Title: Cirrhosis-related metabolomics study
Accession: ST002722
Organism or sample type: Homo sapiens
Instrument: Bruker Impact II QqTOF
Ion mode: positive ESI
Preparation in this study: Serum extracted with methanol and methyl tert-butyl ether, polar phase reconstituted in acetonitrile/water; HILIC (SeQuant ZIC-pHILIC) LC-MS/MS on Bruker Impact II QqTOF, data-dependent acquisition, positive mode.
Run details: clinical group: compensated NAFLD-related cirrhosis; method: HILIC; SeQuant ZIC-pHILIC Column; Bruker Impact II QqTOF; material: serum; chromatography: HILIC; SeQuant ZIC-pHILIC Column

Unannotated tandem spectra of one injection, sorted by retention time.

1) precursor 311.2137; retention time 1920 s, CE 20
91.0583 : 100
149.0299 : 50

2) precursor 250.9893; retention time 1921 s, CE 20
196.9713 : 36
223.9836 : 66
241.9936 : 100

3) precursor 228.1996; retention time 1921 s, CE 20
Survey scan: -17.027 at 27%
81.0736 : 58
95.0901 : 100
109.1058 : 74

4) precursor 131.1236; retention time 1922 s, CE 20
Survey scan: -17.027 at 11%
86.1005 : 100

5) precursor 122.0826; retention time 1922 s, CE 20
122.1014 : 100

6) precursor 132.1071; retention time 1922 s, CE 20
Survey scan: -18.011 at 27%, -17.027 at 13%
86.1005 : 100

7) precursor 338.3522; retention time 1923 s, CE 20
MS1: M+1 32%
90.0598 : 88
338.3479 : 100

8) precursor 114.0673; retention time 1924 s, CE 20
70.0683 : 100
114.0711 : 56

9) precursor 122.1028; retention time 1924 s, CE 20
122.1013 : 100

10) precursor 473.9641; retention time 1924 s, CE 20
473.9678 : 100

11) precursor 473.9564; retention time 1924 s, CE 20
464.9654 : 100

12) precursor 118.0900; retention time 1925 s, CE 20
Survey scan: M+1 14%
72.0843 : 100

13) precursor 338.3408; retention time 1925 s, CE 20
90.0593 : 100

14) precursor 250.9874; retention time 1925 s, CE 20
196.9723 : 43
223.9824 : 100
241.9939 : 91

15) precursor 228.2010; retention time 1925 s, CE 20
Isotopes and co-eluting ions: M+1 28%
95.0898 : 100
109.1066 : 52

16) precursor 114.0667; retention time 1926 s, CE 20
70.0683 : 100

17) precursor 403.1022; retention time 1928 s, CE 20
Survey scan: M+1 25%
403.0998 : 100

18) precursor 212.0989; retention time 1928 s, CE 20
89.0632 : 86
212.1008 : 100

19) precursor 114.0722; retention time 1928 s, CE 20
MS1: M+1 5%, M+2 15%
70.0685 : 39
114.0709 : 100

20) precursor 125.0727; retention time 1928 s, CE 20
125.0762 : 100

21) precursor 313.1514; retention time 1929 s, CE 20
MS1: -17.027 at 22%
91.0582 : 100
149.0287 : 23
311.2084 : 29

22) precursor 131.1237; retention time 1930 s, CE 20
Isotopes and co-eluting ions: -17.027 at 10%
86.1001 : 100

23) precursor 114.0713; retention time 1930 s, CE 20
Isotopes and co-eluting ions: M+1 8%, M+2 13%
70.0690 : 100
114.0707 : 79

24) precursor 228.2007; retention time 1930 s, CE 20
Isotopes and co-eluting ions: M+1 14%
81.0741 : 72
95.0902 : 100
109.1058 : 54

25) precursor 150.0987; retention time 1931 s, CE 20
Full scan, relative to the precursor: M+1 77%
150.0969 : 100

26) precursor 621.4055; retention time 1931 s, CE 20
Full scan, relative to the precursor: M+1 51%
621.4032 : 100

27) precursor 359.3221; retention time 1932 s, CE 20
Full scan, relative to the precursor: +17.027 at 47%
163.0808 : 100

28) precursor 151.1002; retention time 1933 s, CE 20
150.0972 : 100

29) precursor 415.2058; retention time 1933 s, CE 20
119.0901 : 100

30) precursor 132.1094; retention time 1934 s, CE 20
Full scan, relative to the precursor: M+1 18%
86.1004 : 100

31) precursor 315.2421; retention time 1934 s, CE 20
91.0587 : 100

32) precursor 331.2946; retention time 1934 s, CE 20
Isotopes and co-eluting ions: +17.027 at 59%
91.0580 : 100
149.0287 : 42

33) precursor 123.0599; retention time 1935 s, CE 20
122.1012 : 100
123.0598 : 37

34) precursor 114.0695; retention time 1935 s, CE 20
70.0690 : 85
114.0700 : 100

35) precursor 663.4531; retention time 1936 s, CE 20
663.4636 : 100

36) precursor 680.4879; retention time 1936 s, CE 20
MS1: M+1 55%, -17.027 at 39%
607.4022 : 26
663.4660 : 100
664.4655 : 54
665.4726 : 10

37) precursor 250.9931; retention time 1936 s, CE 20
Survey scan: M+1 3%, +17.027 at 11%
196.9710 : 70
223.9825 : 100
241.9937 : 76
250.9945 : 45

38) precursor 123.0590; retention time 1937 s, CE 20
122.1020 : 100

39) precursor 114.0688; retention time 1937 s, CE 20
70.0685 : 55
114.0710 : 100

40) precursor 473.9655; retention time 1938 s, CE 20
464.9646 : 100
473.9659 : 87

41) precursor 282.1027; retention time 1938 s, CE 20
73.0325 : 98
115.0437 : 100

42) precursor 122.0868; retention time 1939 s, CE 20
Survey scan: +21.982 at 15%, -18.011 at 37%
122.1011 : 100

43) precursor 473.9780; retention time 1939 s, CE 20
464.9619 : 100

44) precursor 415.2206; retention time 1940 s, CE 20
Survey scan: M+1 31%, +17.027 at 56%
119.0898 : 100

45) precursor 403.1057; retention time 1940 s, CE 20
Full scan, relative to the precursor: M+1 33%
385.0903 : 100

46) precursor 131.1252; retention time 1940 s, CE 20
86.1003 : 100
89.0750 : 29
131.1221 : 37

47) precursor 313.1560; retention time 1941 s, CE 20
91.0579 : 100
95.0907 : 25
149.0283 : 18
311.2078 : 26

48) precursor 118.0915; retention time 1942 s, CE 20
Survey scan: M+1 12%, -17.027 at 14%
72.0843 : 100

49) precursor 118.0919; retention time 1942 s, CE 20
72.0844 : 100

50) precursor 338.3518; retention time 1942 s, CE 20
90.0591 : 84
338.3491 : 100

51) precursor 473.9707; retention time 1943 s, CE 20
464.9668 : 67
473.9672 : 100

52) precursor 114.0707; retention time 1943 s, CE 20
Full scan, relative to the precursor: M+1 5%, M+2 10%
70.0688 : 87
114.0706 : 100

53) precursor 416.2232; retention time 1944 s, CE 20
119.0907 : 100

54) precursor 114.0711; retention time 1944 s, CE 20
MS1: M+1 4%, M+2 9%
70.0685 : 76
114.0701 : 100

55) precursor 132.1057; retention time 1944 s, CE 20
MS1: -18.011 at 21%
86.1010 : 100

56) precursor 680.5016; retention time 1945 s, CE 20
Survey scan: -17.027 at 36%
607.4088 : 13
663.4643 : 100
664.4655 : 48
665.4752 : 11

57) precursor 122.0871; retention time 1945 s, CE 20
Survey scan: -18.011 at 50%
122.1016 : 100

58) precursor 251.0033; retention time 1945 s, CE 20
196.9720 : 56
223.9827 : 92
241.9948 : 100

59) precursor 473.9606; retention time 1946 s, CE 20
464.9676 : 100

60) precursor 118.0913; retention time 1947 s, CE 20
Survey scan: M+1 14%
72.0846 : 100
